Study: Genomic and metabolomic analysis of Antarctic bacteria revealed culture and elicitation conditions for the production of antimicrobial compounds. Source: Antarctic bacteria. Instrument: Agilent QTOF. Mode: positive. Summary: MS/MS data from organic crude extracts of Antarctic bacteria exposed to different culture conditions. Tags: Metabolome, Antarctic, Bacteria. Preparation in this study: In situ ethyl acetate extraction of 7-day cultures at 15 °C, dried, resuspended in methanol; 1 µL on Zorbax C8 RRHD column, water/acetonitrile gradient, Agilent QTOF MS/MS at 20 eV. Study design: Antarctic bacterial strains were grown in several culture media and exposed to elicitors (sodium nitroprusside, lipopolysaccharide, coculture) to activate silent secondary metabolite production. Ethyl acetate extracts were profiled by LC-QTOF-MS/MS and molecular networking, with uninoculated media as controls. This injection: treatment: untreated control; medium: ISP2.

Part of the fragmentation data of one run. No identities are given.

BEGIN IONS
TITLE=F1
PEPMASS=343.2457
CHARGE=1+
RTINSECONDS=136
107.970 115
200.194 45
259.238 132
325.123 56
343.248 999
END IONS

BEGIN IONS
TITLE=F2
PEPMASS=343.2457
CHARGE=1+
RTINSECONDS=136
84.041 36
86.095 215
184.045 51
186.164 66
198.104 83
213.162 56
217.196 21
272.167 52
299.202 53
300.140 52
343.243 999
END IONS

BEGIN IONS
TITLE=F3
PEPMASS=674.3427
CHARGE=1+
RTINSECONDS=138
128.096 78
420.285 114
470.178 164
606.833 110
609.261 160
668.187 116
672.287 35
674.336 999
END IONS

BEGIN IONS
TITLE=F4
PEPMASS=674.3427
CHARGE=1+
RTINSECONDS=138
64.981 161
89.062 735
133.086 264
136.095 197
140.067 371
295.159 161
323.162 58
450.200 684
468.196 500
535.461 228
600.284 36
618.291 347
657.491 296
674.344 999
END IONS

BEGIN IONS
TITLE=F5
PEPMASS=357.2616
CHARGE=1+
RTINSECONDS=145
211.202 13
343.135 20
357.258 999
END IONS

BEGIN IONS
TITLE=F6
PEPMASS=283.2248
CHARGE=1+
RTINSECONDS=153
55.054 151
283.222 999
END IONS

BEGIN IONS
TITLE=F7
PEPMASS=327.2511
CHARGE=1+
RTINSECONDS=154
86.059 41
273.077 29
282.285 16
285.249 41
310.309 191
311.001 20
311.227 18
311.315 84
327.250 999
END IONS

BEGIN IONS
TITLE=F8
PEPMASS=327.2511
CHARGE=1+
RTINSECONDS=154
71.083 54
86.056 177
89.057 23
100.076 146
118.081 23
143.105 48
175.043 11
225.132 10
231.248 66
268.296 121
310.309 811
311.319 73
312.320 15
327.250 999
END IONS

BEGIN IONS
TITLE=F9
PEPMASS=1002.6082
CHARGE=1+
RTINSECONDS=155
78.034 11
367.068 12
686.442 10
804.475 9
911.952 12
934.568 7
997.692 6
998.227 16
998.970 14
1002.610 999
END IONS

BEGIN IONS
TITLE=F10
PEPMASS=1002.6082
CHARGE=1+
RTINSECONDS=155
132.104 27
391.272 26
420.265 30
481.256 33
515.085 27
596.422 28
686.428 57
687.463 27
707.417 36
777.452 75
780.540 29
843.651 32
975.718 28
1002.605 999
END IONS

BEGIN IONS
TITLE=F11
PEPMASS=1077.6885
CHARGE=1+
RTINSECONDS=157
366.223 14
707.431 10
709.428 22
964.626 5
1071.025 6
1077.686 999
END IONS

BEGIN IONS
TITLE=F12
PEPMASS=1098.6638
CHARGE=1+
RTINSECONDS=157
179.080 59
365.251 55
417.129 17
964.650 34
1019.982 27
1041.076 27
1052.330 35
1056.394 21
1092.072 18
1096.619 22
1098.661 999
END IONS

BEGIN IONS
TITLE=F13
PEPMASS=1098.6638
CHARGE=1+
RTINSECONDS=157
140.072 61
184.037 99
404.174 35
413.234 80
727.500 53
734.484 41
920.678 52
971.587 41
995.661 33
1032.658 58
1054.518 58
1080.627 36
1084.591 41
1098.658 999
END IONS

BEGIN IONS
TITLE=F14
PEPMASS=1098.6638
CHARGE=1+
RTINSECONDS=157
158.962 222
176.061 92
233.123 136
376.725 229
453.246 180
559.102 149
664.380 88
818.355 80
859.462 92
868.683 156
880.429 142
1001.048 104
1011.643 163
1098.671 999
END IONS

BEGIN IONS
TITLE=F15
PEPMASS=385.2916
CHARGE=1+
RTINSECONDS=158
296.302 58
385.290 999
END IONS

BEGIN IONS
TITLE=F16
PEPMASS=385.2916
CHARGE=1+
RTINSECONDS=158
90.017 253
116.050 190
296.289 215
297.292 37
298.313 479
310.325 120
369.261 78
385.296 999
END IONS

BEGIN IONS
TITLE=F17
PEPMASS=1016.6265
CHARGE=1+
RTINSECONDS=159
1016.627 999
END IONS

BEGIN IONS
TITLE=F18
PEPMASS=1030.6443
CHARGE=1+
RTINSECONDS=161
1030.647 999
END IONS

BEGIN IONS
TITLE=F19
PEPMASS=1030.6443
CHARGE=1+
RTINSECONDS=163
1030.646 999
END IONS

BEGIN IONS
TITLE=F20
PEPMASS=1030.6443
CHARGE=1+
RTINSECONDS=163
1030.646 999
END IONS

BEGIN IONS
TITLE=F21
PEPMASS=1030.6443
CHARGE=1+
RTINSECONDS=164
378.151 7
1030.644 999
END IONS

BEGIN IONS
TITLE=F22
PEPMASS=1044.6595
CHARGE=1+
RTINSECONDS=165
1044.662 999
END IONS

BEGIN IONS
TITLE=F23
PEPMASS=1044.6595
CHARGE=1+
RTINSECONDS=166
1044.662 999
END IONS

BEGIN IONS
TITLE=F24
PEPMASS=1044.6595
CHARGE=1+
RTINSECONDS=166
1044.661 999
END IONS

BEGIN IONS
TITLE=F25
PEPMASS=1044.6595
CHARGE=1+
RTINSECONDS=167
707.422 8
1044.661 999
END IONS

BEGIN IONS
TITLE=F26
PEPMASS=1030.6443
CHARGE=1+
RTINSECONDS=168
1030.647 999
END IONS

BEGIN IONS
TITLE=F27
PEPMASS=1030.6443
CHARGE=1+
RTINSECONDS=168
459.804 7
1030.645 999
END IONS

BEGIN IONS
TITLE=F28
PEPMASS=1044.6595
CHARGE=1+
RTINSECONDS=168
1044.662 999
1044.896 6
END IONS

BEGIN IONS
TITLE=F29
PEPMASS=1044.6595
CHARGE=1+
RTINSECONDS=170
157.059 22
1044.652 999
END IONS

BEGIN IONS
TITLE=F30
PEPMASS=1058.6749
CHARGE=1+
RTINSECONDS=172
1058.677 999
END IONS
